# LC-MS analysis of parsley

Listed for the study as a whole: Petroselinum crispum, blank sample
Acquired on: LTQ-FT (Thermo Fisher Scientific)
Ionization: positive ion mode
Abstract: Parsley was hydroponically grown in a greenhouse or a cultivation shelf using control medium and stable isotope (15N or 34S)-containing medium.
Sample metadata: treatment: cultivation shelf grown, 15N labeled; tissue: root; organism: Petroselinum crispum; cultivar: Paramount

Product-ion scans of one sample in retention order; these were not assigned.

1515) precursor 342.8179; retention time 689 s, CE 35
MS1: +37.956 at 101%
258.9134;100 283.0541;98 214.9359;91 324.2717;79 296.8805;57 206.8717;47 212.8405;46 325.0071;25 244.0157;23 196.9930;16 257.0455;15 311.9376;13 312.9478;12 254.0804;12 245.0678;10 257.9075;9 282.1608;8 199.0968;8 214.1902;8 226.9690;7 269.0399;6 284.9152;6 299.0330;5 294.9227;5 265.1333;4 263.3141;4 180.8966;4 275.1415;4 254.7847;4 256.0616;3 229.0733;3 116.1467;3 183.1167;2 150.9718;2

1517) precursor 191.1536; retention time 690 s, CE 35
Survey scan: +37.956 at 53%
131.0100;100 60.9637;20 84.9809;8

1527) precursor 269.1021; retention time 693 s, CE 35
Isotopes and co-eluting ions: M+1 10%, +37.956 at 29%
124.9570;100 134.9586;55 144.9562;55 251.1035;10 157.0206;6 106.9205;5 176.9987;5 212.1747;2

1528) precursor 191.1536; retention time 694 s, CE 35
131.0076;100 60.9818;20 84.9463;8

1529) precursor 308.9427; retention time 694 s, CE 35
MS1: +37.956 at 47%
210.9300;100 174.8143;42 290.1046;26 291.1863;16 279.1940;6 246.9988;3

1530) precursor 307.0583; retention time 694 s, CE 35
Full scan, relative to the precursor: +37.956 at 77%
289.1208;100 214.9638;7 288.0998;5 261.0160;5 173.0124;4 245.0088;3

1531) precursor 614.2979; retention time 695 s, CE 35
480.1768;100 516.2709;57 481.1714;51 570.2166;20 552.0722;14 436.2899;13 524.3054;12 479.5444;10 596.5252;10 578.7968;9 478.2745;8 554.5637;8 524.9669;7 403.4749;6 548.6702;6 522.0591;5 508.1524;5 434.0723;5 408.0834;5 547.2704;5 344.9627;4 442.8911;4 509.4605;4 542.3408;4 349.4324;4 481.8512;4 410.0607;3 537.9600;3 558.9316;3 330.7416;3 472.1416;3 211.1240;2

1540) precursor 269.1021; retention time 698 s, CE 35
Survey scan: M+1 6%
124.9790;100 135.0092;56 144.9869;55 251.1372;28 177.1211;6 157.0569;6 212.0114;5 107.0693;3 127.0677;3

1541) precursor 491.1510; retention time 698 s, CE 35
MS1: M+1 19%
473.0476;100 393.0105;75 472.3838;59 430.9746;43 357.0770;28 321.2000;22 399.1682;19 343.2312;18 446.4777;18 312.2354;17 429.1432;13 305.2321;11 297.3123;8 296.6880;8 374.8943;8 240.2046;8 332.2748;8 474.0955;8 455.1457;7 287.0817;7 212.9673;6 318.0188;5 426.9115;5 434.9884;5 299.2470;5 279.2432;4 336.9966;4 293.0347;3 315.0142;3 367.1916;3 417.2116;3 328.2802;3 444.9033;3 425.1828;2

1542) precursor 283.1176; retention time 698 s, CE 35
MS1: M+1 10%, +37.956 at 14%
149.0668;100 265.0662;47 236.9894;45 247.2430;19 193.1372;19 239.0044;15 254.9066;14 120.9011;8 221.1153;8 135.0947;8 163.1575;5 133.0209;4 113.1504;4 130.9527;3 267.0595;3 125.1064;2 265.8768;2 227.0617;2 211.1154;2

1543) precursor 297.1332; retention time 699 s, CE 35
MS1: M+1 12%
149.0130;100 130.9932;7

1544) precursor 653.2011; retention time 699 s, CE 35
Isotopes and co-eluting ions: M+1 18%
321.0798;100 634.6451;92 338.8546;59 504.9671;50 540.9361;39 265.0226;36 519.1006;33 633.1973;26 536.4048;21 617.5524;21 423.1727;19 537.0468;16 593.0672;14 504.2829;13 590.8356;11 325.2546;11 377.3337;10

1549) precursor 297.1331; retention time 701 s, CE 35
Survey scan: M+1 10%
148.9766;100 131.0595;7

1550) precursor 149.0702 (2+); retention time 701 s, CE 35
130.9688;100

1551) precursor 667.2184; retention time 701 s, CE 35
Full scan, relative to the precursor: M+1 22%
520.3178;100 563.1882;78 648.8901;75 639.9600;60 416.8238;52 577.3333;43 658.5405;26 519.3795;22 477.0157;17 457.2786;15 555.1292;15

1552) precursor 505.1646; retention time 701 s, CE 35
357.1000;100 487.0832;51 149.0761;13 374.9460;10 406.9823;6 469.1480;5 335.6592;5

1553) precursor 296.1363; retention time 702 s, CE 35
149.0808;100 147.9141;63 279.1153;59 250.9836;35 252.9968;35 252.1404;20 277.0357;18 283.0443;18 170.1534;18 265.0393;13 131.0327;9 171.1181;7 135.8999;7

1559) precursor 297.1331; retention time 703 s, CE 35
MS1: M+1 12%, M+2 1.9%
149.0047;100 131.0120;7

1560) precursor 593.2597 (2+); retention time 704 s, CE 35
341.6187;100

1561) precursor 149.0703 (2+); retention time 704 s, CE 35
130.9504;100

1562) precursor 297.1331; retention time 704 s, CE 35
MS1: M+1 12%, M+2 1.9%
149.0613;100 150.1351;35 279.2323;13 131.0510;7 260.9874;5 237.9025;4 281.2635;3 280.1953;3 241.2145;3

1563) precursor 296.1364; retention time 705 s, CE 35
147.9175;100 225.0616;23 238.9861;23 250.9764;18 268.0610;17 179.1698;17 86.1175;12 252.9232;10

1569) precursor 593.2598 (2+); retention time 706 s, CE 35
561.7875;100

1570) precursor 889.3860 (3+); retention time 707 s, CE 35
693.7454;100

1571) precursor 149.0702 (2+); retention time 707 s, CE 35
130.9375;100

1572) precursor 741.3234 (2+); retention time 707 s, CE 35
1349.1450;100 681.6496;11

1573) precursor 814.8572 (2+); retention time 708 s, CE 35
595.5350;100 425.3892;44

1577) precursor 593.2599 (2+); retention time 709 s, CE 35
533.0234;100 575.6050;51

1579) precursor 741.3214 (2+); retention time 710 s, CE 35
1061.0435;100 1420.8900;53 965.2327;29 383.3071;22

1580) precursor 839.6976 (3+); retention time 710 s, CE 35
749.6133;100

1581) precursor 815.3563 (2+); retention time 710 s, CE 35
498.5563;100

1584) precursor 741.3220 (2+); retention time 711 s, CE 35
1409.1368;100 971.0616;81

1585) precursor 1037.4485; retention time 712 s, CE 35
1036.8042;100

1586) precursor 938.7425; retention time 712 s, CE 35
938.1247;100

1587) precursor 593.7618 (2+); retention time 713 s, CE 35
574.9122;100 546.8314;87

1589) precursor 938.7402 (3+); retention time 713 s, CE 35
937.9072;100

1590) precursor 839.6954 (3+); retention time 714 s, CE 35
839.5136;100

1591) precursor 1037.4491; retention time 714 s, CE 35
991.1003;100

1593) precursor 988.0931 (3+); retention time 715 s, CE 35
987.9712;100

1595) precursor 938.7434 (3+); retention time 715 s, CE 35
879.4872;100
